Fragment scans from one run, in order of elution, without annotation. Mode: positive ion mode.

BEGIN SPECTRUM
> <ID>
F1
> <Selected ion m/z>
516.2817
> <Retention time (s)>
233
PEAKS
(516.282,100)
(513.273,8)
(513.777,5)
(211.169,4)
(193.159,4)
(133.086,3)
(514.278,3)
(135.116,3)
(89.060,2)
(177.113,2)
(144.078,2)
(175.148,2)
(109.101,1)
(127.038,1)
(137.095,1)
(277.098,1)
(166.090,1)
(221.138,1)
END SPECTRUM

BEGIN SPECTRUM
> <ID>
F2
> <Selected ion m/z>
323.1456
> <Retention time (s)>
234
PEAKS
(323.146,100)
(321.166,22)
(107.049,5)
(306.207,4)
(305.172,2)
(265.142,2)
(288.193,2)
(149.060,2)
(225.046,2)
(257.103,2)
(307.188,2)
(105.069,2)
(95.085,2)
(168.102,2)
(123.078,1)
(245.070,1)
(205.119,1)
(181.049,1)
END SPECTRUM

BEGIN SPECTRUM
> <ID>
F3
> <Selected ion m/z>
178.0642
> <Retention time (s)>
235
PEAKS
(107.049,100)
(105.043,11)
(163.006,7)
(108.052,7)
(79.053,6)
(174.984,5)
(95.047,5)
(105.000,3)
(77.036,3)
(91.053,3)
(133.064,3)
END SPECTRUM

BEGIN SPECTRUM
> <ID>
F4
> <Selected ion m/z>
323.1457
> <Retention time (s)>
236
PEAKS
(323.146,100)
(321.166,15)
(259.085,4)
(317.089,3)
(277.093,3)
(107.048,3)
(306.207,3)
(273.100,2)
(241.073,2)
(209.113,2)
(299.083,2)
(123.080,2)
(305.170,2)
(281.070,1)
(109.064,1)
(288.195,1)
(147.080,1)
(161.096,1)
END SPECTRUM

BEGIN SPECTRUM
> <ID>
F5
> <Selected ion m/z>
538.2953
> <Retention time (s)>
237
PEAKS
(538.295,100)
(535.287,14)
(536.293,6)
(133.085,5)
(535.789,4)
(277.096,4)
(89.059,4)
(177.111,3)
(317.089,3)
(339.154,3)
(181.050,2)
(144.077,2)
(335.181,2)
(301.093,2)
(337.102,2)
(283.086,2)
(225.110,2)
(259.088,1)
END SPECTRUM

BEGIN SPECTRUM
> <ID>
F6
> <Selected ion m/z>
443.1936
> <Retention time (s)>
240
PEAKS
(277.094,100)
(259.084,67)
(441.238,31)
(441.208,23)
(241.073,22)
(440.234,12)
(260.088,11)
(151.038,11)
(225.108,8)
(278.102,8)
(261.099,6)
(247.085,6)
(245.067,6)
(181.045,5)
(383.172,5)
(295.107,5)
(263.078,5)
(225.072,5)
END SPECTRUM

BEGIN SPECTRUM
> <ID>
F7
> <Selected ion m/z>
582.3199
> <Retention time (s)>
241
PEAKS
(582.321,100)
(579.314,8)
(579.812,5)
(133.085,4)
(144.077,3)
(177.111,3)
(580.315,3)
(89.059,2)
(166.089,2)
(267.156,1)
(337.103,1)
(188.104,1)
(221.138,1)
(181.050,1)
(277.093,1)
(335.180,1)
(249.145,1)
END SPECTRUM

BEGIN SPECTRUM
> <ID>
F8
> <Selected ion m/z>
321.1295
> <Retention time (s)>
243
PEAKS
(321.129,100)
(319.151,22)
(305.172,8)
(259.093,8)
(319.121,7)
(123.041,5)
(217.070,4)
(135.080,4)
(245.066,4)
(247.083,4)
(227.058,4)
(123.081,4)
(149.096,3)
(105.043,3)
(306.192,3)
(263.122,3)
(149.059,3)
(107.049,3)
END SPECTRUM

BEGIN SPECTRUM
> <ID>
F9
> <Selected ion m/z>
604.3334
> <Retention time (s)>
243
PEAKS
(604.333,100)
(601.325,6)
(133.085,4)
(601.827,4)
(144.076,2)
(177.111,2)
(89.058,2)
(602.328,2)
(166.090,2)
(337.102,1)
(188.103,1)
(181.050,1)
(335.182,1)
(221.137,1)
(601.264,1)
(267.157,1)
(349.196,1)
(305.135,1)
END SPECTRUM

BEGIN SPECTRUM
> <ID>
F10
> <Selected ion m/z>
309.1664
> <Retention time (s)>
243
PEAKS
(309.166,100)
(131.049,41)
(107.048,28)
(307.185,24)
(307.152,22)
(159.079,13)
(119.085,9)
(292.228,8)
(149.094,8)
(165.089,8)
(131.087,8)
(133.098,8)
(95.049,8)
(175.110,7)
(121.101,7)
(133.065,7)
(143.002,7)
(135.080,7)
END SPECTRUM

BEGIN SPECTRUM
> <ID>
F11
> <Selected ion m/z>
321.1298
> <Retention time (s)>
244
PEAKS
(321.130,100)
(319.151,48)
(259.092,27)
(123.041,23)
(107.049,19)
(249.146,19)
(305.174,14)
(319.111,14)
(149.098,12)
(135.080,10)
(271.080,9)
(205.082,9)
(215.055,9)
(119.084,8)
(157.099,8)
(151.074,8)
(180.997,7)
(260.096,7)
END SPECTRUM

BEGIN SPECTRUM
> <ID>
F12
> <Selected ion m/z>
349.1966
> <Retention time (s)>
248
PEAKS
(349.197,100)
(347.182,20)
(107.048,17)
(207.098,16)
(301.095,12)
(283.083,9)
(347.142,6)
(257.106,6)
(305.172,5)
(149.058,5)
(333.201,5)
(133.064,4)
(239.092,3)
(95.085,3)
(215.022,3)
(247.088,3)
(217.076,3)
(153.088,3)
END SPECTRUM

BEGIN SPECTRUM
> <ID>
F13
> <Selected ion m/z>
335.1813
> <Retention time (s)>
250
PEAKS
(335.182,100)
(333.164,14)
(258.961,5)
(149.058,4)
(107.049,4)
(333.206,3)
(255.092,2)
(151.038,2)
(263.076,2)
(195.101,2)
(107.084,2)
(319.187,2)
(247.083,2)
(133.105,2)
(215.021,2)
(250.938,2)
(245.065,2)
(271.083,1)
END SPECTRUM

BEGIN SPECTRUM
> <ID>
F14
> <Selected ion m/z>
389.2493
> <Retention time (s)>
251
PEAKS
(389.249,100)
(227.127,3)
(387.177,2)
(235.091,2)
(125.094,2)
(387.233,2)
(217.083,1)
(333.165,1)
(107.086,1)
(245.138,1)
(305.078,1)
(185.081,1)
(373.191,1)
(245.068,1)
(153.091,1)
(251.124,1)
(273.101,1)
(149.059,1)
END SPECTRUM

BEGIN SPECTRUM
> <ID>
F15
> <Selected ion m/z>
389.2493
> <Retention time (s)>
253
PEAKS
(389.249,100)
(387.233,10)
(387.181,4)
(333.166,3)
(247.084,2)
(235.093,2)
(167.072,2)
(181.048,2)
(387.135,1)
(245.066,1)
(251.125,1)
(177.054,1)
(373.187,1)
(277.097,1)
(217.078,1)
(229.069,1)
(155.102,1)
(261.094,1)
END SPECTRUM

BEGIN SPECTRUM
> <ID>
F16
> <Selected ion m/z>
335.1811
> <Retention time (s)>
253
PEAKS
(335.181,100)
(333.164,4)
(289.094,1)
(333.201,1)
(271.084,1)
(151.039,1)
(247.084,1)
(258.960,1)
(149.059,1)
(123.081,1)
(253.073,1)
(133.102,1)
(251.090,1)
(181.052,1)
(229.074,1)
(317.167,1)
(195.098,1)
(291.079,1)
END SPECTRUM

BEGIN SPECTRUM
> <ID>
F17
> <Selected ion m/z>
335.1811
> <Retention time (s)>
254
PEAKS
(335.181,100)
(333.166,5)
(289.094,2)
(271.087,2)
(258.962,1)
(333.202,1)
(151.038,1)
(149.059,1)
(107.085,1)
(333.125,1)
(209.066,1)
(135.079,1)
(247.085,1)
(181.049,1)
(251.090,1)
(253.077,1)
(195.098,1)
(125.094,1)
END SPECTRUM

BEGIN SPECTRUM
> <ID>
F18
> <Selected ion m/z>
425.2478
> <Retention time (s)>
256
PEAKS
(425.248,100)
(423.232,56)
(422.225,7)
(267.122,5)
(351.212,5)
(289.094,5)
(139.074,3)
(271.083,3)
(167.067,3)
(405.184,3)
(123.042,3)
(245.069,3)
(149.095,3)
(163.112,2)
(285.098,2)
(309.136,2)
(423.125,2)
(405.218,2)
END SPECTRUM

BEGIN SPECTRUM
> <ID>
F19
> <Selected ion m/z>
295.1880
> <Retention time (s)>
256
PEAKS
(293.171,100)
(125.058,44)
(209.069,27)
(209.119,26)
(191.107,21)
(163.112,19)
(258.963,19)
(81.069,19)
(121.101,18)
(123.079,18)
(95.086,17)
(97.066,16)
(107.083,16)
(147.115,15)
(253.078,14)
(289.098,14)
(191.057,14)
(93.069,13)
END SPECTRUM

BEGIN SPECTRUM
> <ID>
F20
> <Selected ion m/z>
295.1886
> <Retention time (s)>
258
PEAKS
(293.171,100)
(125.060,51)
(209.115,25)
(163.110,24)
(191.106,19)
(105.070,18)
(127.110,17)
(258.960,16)
(121.099,15)
(107.084,14)
(95.083,13)
(123.080,12)
(133.100,11)
(211.073,11)
(79.054,10)
(181.122,10)
(217.074,10)
(109.065,10)
END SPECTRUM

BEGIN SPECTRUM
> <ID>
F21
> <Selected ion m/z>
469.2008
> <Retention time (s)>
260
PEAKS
(467.258,100)
(469.202,30)
(466.248,17)
(251.122,15)
(449.249,15)
(409.216,10)
(165.088,8)
(267.120,8)
(351.171,7)
(425.215,6)
(125.094,6)
(209.114,5)
(153.090,5)
(265.140,5)
(367.182,5)
(211.093,5)
(245.142,5)
(149.059,4)
END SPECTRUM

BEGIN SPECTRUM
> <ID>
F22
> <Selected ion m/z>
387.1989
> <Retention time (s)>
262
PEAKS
(125.094,100)
(227.128,99)
(149.095,88)
(143.069,85)
(125.059,84)
(139.075,72)
(385.215,72)
(83.086,65)
(121.101,63)
(107.084,62)
(233.074,56)
(217.075,56)
(249.109,55)
(111.083,51)
(123.080,47)
(207.098,46)
(245.070,45)
(95.085,42)
END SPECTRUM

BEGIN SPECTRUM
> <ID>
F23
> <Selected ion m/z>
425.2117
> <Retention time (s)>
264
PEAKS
(425.212,100)
(423.231,36)
(423.198,26)
(209.077,9)
(422.255,8)
(351.212,6)
(422.225,5)
(245.069,4)
(231.052,4)
(249.065,4)
(269.172,3)
(287.076,3)
(263.078,3)
(247.085,3)
(265.099,2)
(367.174,2)
(229.075,2)
(227.056,2)
END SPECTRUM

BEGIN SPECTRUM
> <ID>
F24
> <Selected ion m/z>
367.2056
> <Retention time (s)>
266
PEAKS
(367.207,100)
(365.193,25)
(365.225,22)
(287.115,9)
(349.166,8)
(269.105,8)
(365.139,7)
(277.216,5)
(119.084,4)
(251.123,3)
(107.084,3)
(151.111,3)
(251.097,3)
(307.184,3)
(91.054,3)
(211.090,3)
(259.120,3)
(247.082,3)
END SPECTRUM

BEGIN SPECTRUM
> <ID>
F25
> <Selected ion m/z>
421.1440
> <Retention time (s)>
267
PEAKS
(421.144,100)
(419.237,24)
(269.173,5)
(369.194,2)
(287.114,2)
(222.119,2)
(149.131,2)
(269.105,2)
(387.203,2)
(335.181,1)
(351.181,1)
(277.215,1)
(107.085,1)
(147.115,1)
(333.092,1)
(195.137,1)
(247.084,1)
(229.068,1)
END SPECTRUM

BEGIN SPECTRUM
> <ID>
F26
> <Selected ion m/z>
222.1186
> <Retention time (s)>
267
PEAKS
(131.001,100)
(149.010,83)
(213.078,65)
(217.072,44)
(167.021,38)
(195.068,31)
(155.037,31)
(199.063,25)
(128.985,24)
(137.026,24)
(203.058,24)
(98.974,22)
(146.994,21)
(153.021,19)
(112.989,19)
(81.070,17)
(193.039,17)
(175.027,16)
END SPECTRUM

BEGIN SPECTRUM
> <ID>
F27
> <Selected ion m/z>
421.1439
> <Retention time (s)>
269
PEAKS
(421.145,100)
(419.238,21)
(269.173,3)
(229.142,2)
(109.102,2)
(335.183,2)
(149.131,2)
(269.106,1)
(287.119,1)
(155.107,1)
(229.067,1)
(333.089,1)
(173.117,1)
(387.201,1)
(222.119,1)
(107.085,1)
(247.085,1)
(369.194,1)
END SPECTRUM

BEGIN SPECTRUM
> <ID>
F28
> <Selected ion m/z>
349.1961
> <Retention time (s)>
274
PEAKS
(349.196,100)
(251.123,5)
(347.181,5)
(245.067,3)
(231.053,3)
(263.079,3)
(347.146,2)
(249.064,2)
(105.032,1)
(319.104,1)
(213.041,1)
(331.186,1)
(227.057,1)
(123.079,1)
(125.096,1)
(333.199,1)
(125.057,1)
(305.093,1)
END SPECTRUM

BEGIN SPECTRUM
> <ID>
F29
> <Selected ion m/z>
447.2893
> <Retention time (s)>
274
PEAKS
(447.289,100)
(227.127,3)
(445.216,3)
(335.182,3)
(215.022,2)
(445.264,2)
(245.136,1)
(123.079,1)
(197.010,1)
(125.097,1)
(151.072,1)
(261.110,1)
(189.112,1)
(393.224,1)
(251.123,1)
(377.191,1)
(263.081,1)
(433.250,1)
END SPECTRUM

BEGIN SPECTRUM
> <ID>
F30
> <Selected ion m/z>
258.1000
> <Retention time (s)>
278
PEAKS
(105.032,100)
(215.021,78)
(163.074,46)
(197.012,44)
(178.999,31)
(95.049,10)
(160.990,10)
(131.000,9)
(106.038,8)
(234.949,7)
(216.025,6)
(191.059,5)
(123.043,4)
(245.066,4)
(231.090,4)
(233.032,4)
(227.057,4)
(231.052,4)
END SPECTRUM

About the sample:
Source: Homo sapiens
Mass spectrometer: impact
Study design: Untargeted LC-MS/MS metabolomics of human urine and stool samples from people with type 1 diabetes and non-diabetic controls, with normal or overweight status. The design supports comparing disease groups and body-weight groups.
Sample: method: C18 RP-UHPLC, positive mode, Bruker Maxis Impact
Title: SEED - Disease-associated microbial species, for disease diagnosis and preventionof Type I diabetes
